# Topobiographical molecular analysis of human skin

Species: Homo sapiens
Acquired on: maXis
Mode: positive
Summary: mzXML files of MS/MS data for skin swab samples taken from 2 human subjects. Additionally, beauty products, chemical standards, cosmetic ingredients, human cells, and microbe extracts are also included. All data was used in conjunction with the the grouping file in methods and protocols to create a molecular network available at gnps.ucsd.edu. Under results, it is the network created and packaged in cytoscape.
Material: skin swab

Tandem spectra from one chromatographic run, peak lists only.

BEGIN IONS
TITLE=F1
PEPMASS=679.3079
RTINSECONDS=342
365.1367 100
337.1041 66
366.1383 22
338.1074 18
146.0942 11
367.1423 9
351.1195 9
199.0911 8
105.0326 7
303.8488 6
627.3989 6
352.1172 6
314.8715 6
612.2516 6
END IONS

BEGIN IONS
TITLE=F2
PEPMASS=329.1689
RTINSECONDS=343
149.0604 100
105.0324 28
163.0734 17
119.0464 10
150.0646 7
106.0355 6
120.0555 6
151.0258 6
276.1987 6
121.1035 6
171.0347 6
327.1902 6
138.9921 6
143.0652 6
END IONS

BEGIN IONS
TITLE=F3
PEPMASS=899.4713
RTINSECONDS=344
277.1936 100
209.1310 44
495.6892 44
818.3805 40
719.3268 39
81.0407 37
135.0842 37
416.1367 35
540.2567 35
171.1169 34
430.1158 34
659.2972 34
157.0982 33
223.1498 33
END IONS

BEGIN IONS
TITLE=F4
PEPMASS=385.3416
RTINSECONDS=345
175.1082 100
112.0761 32
325.2878 17
367.2863 17
176.1117 14
115.0851 9
177.0095 8
235.1277 8
211.0428 8
155.0399 7
159.0784 7
273.1735 7
307.2804 7
183.0762 7
END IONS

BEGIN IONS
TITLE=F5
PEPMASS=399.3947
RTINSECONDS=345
296.2936 100
383.2892 29
159.0773 26
160.0806 18
297.2946 18
298.3010 14
113.0688 13
385.3113 10
197.1572 9
191.1014 8
262.1530 8
384.2903 8
360.2541 7
337.2867 7
END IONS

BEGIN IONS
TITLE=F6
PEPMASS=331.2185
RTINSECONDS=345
149.0596 100
105.0347 27
150.0621 8
163.0788 4
176.0216 4
125.0985 4
216.1133 4
279.2072 4
313.2365 4
END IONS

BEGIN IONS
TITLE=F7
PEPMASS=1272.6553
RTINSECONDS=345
1211.4951 100
1151.4858 60
971.4123 49
1213.5178 44
1031.4672 42
273.2130 37
1270.5200 37
262.1562 36
1033.4489 36
1092.4808 36
1032.4197 34
1091.4784 34
145.0411 33
178.0878 33
END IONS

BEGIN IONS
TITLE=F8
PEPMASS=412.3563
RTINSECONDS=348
395.2902 100
159.0761 55
396.2948 20
397.2918 16
237.2205 14
327.1399 9
121.1021 8
369.1928 6
377.2831 6
330.2003 5
311.1867 5
351.2962 5
283.1683 5
166.0606 5
END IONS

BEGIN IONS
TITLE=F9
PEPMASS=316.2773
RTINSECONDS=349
149.0592 100
105.0329 33
106.0479 20
211.2054 10
279.2284 9
105.0674 7
150.0658 7
265.1817 6
139.0297 6
258.0966 6
123.0103 5
273.1245 5
288.9019 5
174.0724 5
END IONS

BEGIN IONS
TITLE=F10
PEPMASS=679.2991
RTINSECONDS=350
365.1364 100
337.1046 64
366.1405 29
117.0905 9
338.1081 8
143.0914 7
458.2109 7
470.2214 7
361.2551 6
339.1152 6
355.8036 6
547.3700 6
157.0858 5
188.1036 5
END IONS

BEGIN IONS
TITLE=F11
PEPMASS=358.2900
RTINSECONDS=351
163.0749 100
105.0324 71
164.0781 19
130.0510 13
283.1382 10
189.1139 8
259.1965 8
292.2538 8
183.1247 7
233.8976 7
148.0604 7
281.1543 7
173.1318 7
233.1441 7
END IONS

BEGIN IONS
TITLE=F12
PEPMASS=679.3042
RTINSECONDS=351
365.1346 100
337.1056 45
366.1413 15
338.1047 13
367.1358 6
445.2316 5
370.2135 5
END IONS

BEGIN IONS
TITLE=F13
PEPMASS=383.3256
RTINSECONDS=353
130.0504 100
129.0669 82
147.0770 81
237.2206 29
219.2091 19
135.1155 19
365.2836 18
220.2102 15
123.1161 14
121.1035 14
131.0545 14
111.0797 11
238.2249 11
254.2483 11
END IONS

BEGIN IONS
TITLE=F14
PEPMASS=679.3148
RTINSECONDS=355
337.1049 100
365.1358 53
338.1071 23
366.1376 22
END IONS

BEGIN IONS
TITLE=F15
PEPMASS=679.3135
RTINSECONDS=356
337.1045 100
365.1349 54
338.1084 22
366.1403 17
339.1100 6
END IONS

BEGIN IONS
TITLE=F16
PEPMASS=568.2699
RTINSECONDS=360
149.0594 100
341.1028 67
193.0863 50
105.0333 32
150.0636 24
342.1101 22
194.0885 14
551.1985 12
258.9885 7
178.1171 6
426.1868 6
166.0914 6
177.0996 6
344.1096 6
END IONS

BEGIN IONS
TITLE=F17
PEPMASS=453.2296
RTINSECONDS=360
295.0706 100
277.2095 81
232.1252 67
397.2718 60
409.7488 60
165.0935 56
296.0390 56
389.2126 56
107.0803 53
177.1151 53
192.8702 53
199.1248 53
293.1246 53
302.2186 53
END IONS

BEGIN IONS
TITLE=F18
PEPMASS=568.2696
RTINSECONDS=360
149.0593 100
193.0872 80
341.1001 47
105.0321 27
342.1069 16
150.0635 16
385.1291 10
534.7117 6
517.3105 6
151.0641 6
488.2846 5
551.1771 5
194.0898 5
286.6924 5
END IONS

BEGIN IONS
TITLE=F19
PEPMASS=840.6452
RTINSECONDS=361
121.0636 100
823.5417 95
155.0326 74
123.0425 72
297.2137 69
403.2346 69
151.1114 64
205.0690 64
837.0165 64
351.2091 62
789.7172 62
102.0686 59
109.0687 59
317.1656 59
END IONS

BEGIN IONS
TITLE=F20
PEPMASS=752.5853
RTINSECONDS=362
233.1861 100
735.4763 73
121.0678 64
366.1465 49
365.1302 41
736.4807 38
221.1406 35
532.2684 33
532.7180 33
409.2981 32
434.0795 32
459.2567 32
168.1012 31
173.1344 31
END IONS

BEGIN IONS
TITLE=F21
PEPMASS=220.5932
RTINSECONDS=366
209.0661 100
105.0332 70
179.0000 32
163.0743 25
218.0681 24
200.0616 20
215.0238 20
106.0365 15
160.9918 15
102.9018 10
116.9985 10
163.9916 9
150.9842 9
209.1061 9
END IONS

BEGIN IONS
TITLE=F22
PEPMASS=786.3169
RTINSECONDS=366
444.0966 100
462.1063 63
445.0978 41
105.0340 41
160.9875 15
215.0243 14
323.0635 14
448.3162 13
359.0812 11
233.1603 11
179.0007 10
293.1960 10
446.1029 10
207.7827 10
END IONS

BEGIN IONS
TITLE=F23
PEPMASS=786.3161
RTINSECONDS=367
462.1084 100
444.0945 93
445.1006 33
463.1101 27
105.0321 23
322.0598 19
163.0745 17
446.0959 11
178.9976 11
160.9888 11
443.0858 9
447.0728 9
204.1501 7
464.1076 7
END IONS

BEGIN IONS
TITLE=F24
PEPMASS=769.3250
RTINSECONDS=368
427.1055 100
428.1103 33
105.0342 23
179.0015 14
160.9926 13
197.0125 13
323.0777 10
446.1165 10
106.0426 9
445.1167 9
259.1610 7
465.2326 7
552.1946 7
384.9834 7
END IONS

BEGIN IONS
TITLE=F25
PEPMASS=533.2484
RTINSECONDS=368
362.1263 100
363.1297 14
163.0762 13
503.1353 12
105.0336 10
381.0988 6
399.1103 6
164.0755 5
521.1447 4
END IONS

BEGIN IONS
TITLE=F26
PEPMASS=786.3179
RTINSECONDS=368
462.1035 100
444.0921 78
445.0975 43
105.0337 31
463.1135 24
163.0750 22
160.9899 19
340.0749 15
156.0838 12
201.0032 11
221.1404 11
384.2346 10
372.2358 10
436.8050 10
END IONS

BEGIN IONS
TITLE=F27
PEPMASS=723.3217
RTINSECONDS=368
381.1080 100
382.1100 15
383.1088 11
365.1373 6
305.8586 6
561.2913 5
562.3469 5
187.7789 5
142.0774 5
286.1469 5
335.8895 5
556.0980 5
201.0370 4
208.1382 4
END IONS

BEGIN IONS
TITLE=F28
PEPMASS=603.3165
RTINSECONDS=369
365.1350 100
366.1389 24
261.1099 11
367.1356 10
337.1016 10
199.1246 10
295.7379 9
323.3995 9
300.1928 8
265.1555 8
585.5297 8
261.9308 8
294.8939 8
516.2706 8
END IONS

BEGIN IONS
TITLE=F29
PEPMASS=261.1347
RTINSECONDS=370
133.0467 100
228.1346 89
93.0718 85
138.1028 85
221.0666 85
141.0886 81
259.1260 81
239.1418 78
243.1278 78
245.2281 78
259.0972 78
125.1318 70
220.7504 70
258.8284 70
END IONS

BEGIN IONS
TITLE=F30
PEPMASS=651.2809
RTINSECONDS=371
337.1044 100
338.1070 34
339.1081 17
159.1142 8
312.8882 7
301.6864 6
155.0944 6
190.1132 6
459.2652 6
145.1058 5
306.9517 5
365.1344 5
383.7479 5
471.4032 5
END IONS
